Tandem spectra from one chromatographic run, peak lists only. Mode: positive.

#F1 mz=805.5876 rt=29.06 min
strong (>30%): 805.591
medium (5-30%): 787.283 787.533 787.785 803.562 803.896
weak (<5%): 769.517 772.772 787.034 788.034 792.526 792.726 792.927 803.228

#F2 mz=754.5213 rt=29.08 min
strong (>30%): 754.525
medium (5-30%): 728.284 735.996 736.249 736.499 736.751 737.002 739.498 739.753 739.892 740.004 740.089 740.284 740.494

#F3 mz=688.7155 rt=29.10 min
strong (>30%): 688.718
medium (5-30%): 670.457 675.448 675.648 675.849 676.050 687.058
weak (<5%): 133.088 177.114 670.208 670.706 670.955 676.250 679.462

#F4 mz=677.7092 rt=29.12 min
strong (>30%): 676.144 677.712
medium (5-30%): 663.645 663.844 675.649 675.848 676.049
weak (<5%): 133.087 177.114 663.443 664.043 666.842 667.044 675.451

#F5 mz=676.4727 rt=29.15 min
strong (>30%): 676.478
medium (5-30%): 133.087 177.114 674.456
weak (<5%): 117.092 144.079 166.092 188.106 563.383 621.425 663.645 663.844 664.044 664.439

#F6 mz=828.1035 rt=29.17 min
strong (>30%): 828.107
weak (<5%): 117.093 787.533 803.226 803.560 803.893 809.296 809.548 809.793 810.037 810.287 813.046 813.308 813.538

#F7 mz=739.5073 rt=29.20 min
strong (>30%): 739.514
medium (5-30%): 117.092 133.087 177.114 721.738 725.482 737.284 737.496 737.690
weak (<5%): 144.078 166.091 188.104 725.243 737.884

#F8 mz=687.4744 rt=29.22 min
strong (>30%): 117.093 133.087 144.078 166.092 177.114 188.105 621.425 670.454 672.450 679.465 685.213 685.461 685.710 685.957

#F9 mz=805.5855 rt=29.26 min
strong (>30%): 805.589
medium (5-30%): 803.558 803.892
weak (<5%): 117.092 133.087 175.133 177.113 188.106 233.177 787.282 787.530 787.781 788.027 803.226

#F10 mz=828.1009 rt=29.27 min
strong (>30%): 828.105
weak (<5%): 117.092 133.086 144.077 175.134 177.113 188.105 210.118 795.542 803.560 809.545 809.794 810.041 813.046

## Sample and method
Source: Nostoc calcicola
Mass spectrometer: impact
Preparation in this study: Cyanobacterial extracts fractionated by activity-guided chromatography; bioactive fractions analysed by LC-HRMS/MS (Bruker impact QTOF) and GNPS dereplication.
This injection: fraction: BA7
Study: Fractionation of strain 142 and 5
